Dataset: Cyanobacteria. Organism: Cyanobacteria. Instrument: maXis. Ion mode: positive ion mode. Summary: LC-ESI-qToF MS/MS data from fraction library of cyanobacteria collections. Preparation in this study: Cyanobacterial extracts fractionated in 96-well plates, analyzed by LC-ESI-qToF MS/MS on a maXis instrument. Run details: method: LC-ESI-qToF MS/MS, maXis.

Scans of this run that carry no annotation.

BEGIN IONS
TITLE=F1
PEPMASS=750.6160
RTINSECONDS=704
709.3795 100
710.3840 65
711.3796 52
712.3856 25
746.8557 15
747.8525 13
693.3469 6
713.3834 6
695.3505 5
694.3579 5
217.1407 5
243.9412 5
430.9157 5
158.9632 4
746.4847 4
END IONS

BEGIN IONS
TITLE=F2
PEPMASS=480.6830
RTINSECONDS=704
430.9216 100
385.2421 69
410.2612 56
441.2900 54
388.0868 53
171.0628 52
442.3059 52
158.9614 51
288.0337 49
450.2298 47
243.9412 46
415.2419 46
231.1289 45
412.2143 44
254.2753 41
343.1269 41
END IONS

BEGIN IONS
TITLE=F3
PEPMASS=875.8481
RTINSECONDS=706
597.3069 100
596.2970 45
226.9508 27
598.3085 24
533.2646 14
551.2647 14
582.2918 14
362.9292 13
581.2749 13
873.5684 13
872.5836 13
605.8928 12
430.9214 12
536.2422 11
702.8528 11
158.9614 9
498.9057 9
537.2407 9
829.5650 9
265.9656 8
634.8706 8
770.9028 8
583.2798 8
599.3043 8
566.8832 7
517.2477 7
770.8519 7
242.1510 7
END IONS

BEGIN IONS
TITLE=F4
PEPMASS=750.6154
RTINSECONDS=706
709.3796 100
711.3817 54
710.3836 43
712.3818 31
747.8497 9
226.9521 9
746.8432 8
693.3470 7
748.8560 5
END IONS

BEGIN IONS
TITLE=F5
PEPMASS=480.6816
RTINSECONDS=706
371.1626 100
436.9900 93
210.2236 84
230.9261 84
442.3119 80
414.9537 79
161.0959 77
196.2012 77
243.9410 71
254.2480 70
361.1612 70
441.2966 70
237.1851 66
399.2478 64
478.5018 64
158.9613 62
257.2982 52
477.3328 52
END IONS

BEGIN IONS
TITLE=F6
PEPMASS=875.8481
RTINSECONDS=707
597.3065 100
598.3091 54
596.2962 51
593.2754 43
226.9502 27
582.2827 20
594.2791 15
873.5645 15
533.2587 14
430.9222 14
535.2244 13
829.5638 13
362.9240 13
599.3111 13
581.2773 13
566.2858 13
494.5562 12
294.9371 12
552.2679 12
583.2805 12
551.2581 12
537.2560 11
431.9210 10
831.2744 10
635.9282 9
517.2236 9
546.1982 9
871.5605 9
END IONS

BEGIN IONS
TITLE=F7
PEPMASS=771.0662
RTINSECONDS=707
226.9492 100
498.9031 56
362.9221 32
430.9133 28
566.8874 25
158.9628 23
634.8715 16
417.0156 15
702.8723 13
130.0872 10
147.1152 10
569.2000 10
473.0666 9
293.0565 9
298.9208 9
148.1186 8
179.0659 8
709.3665 8
769.2827 8
285.2672 8
437.0227 8
374.2098 8
700.5959 8
195.0005 8
363.9306 8
446.8784 8
200.9539 8
229.9532 8
END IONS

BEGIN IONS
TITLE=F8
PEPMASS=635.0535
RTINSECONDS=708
431.0239 100
227.0092 88
363.0209 72
499.0304 25
159.0044 21
295.0145 15
432.0338 10
160.0053 9
631.6068 8
364.0292 8
632.6071 7
365.0313 6
151.8547 6
352.9808 6
567.0328 6
569.4670 5
340.8305 5
311.3681 5
278.7404 5
632.0945 5
293.0441 5
165.1693 5
228.0092 5
432.1037 5
230.9859 5
438.2890 5
623.1996 5
482.6623 4
END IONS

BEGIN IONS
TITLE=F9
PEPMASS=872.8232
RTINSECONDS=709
597.4627 100
227.0093 64
703.0505 56
431.0229 55
829.7736 37
363.0222 37
593.4307 36
596.4536 34
599.4713 30
869.8281 29
830.5169 28
533.3886 27
635.0453 26
832.4904 26
567.0358 22
577.3730 20
687.5751 19
854.0317 18
805.0692 17
295.0180 17
568.0433 17
868.6688 17
356.0234 16
595.4306 16
738.8021 16
598.4653 16
625.9302 16
538.0453 16
END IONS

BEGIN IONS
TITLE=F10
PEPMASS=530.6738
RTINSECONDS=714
227.0115 100
159.0032 56
528.6866 47
201.0035 31
528.7330 29
491.0800 24
523.0150 23
431.0222 23
345.3944 22
302.8620 21
60.9380 20
283.3380 20
422.9727 20
363.0121 19
228.0140 17
END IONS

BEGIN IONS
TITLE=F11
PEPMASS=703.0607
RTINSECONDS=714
431.0259 100
227.0088 62
345.2504 34
363.0206 31
499.0325 29
567.0279 28
432.0200 19
159.0029 14
295.0121 13
346.2470 11
289.1687 11
151.0661 9
401.3270 9
364.0112 9
698.6833 8
699.1683 8
179.0433 8
433.0285 8
69.0675 8
632.6003 8
699.6730 8
299.0641 7
148.1596 7
669.6429 7
189.2098 7
403.1665 7
402.3418 7
699.7232 7
END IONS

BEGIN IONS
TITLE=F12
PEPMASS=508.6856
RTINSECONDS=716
256.2638 100
254.2802 93
284.2916 90
282.3130 48
506.5625 46
255.2875 44
285.2950 39
492.5424 38
226.9540 35
493.5435 34
439.1418 29
506.5305 29
371.1588 28
286.3112 26
372.1613 26
270.3119 25
271.3271 24
243.9379 23
283.3181 23
404.9097 23
439.1890 23
258.2807 22
326.3551 22
158.9688 21
375.9097 21
257.2729 20
395.8079 20
427.7752 20
END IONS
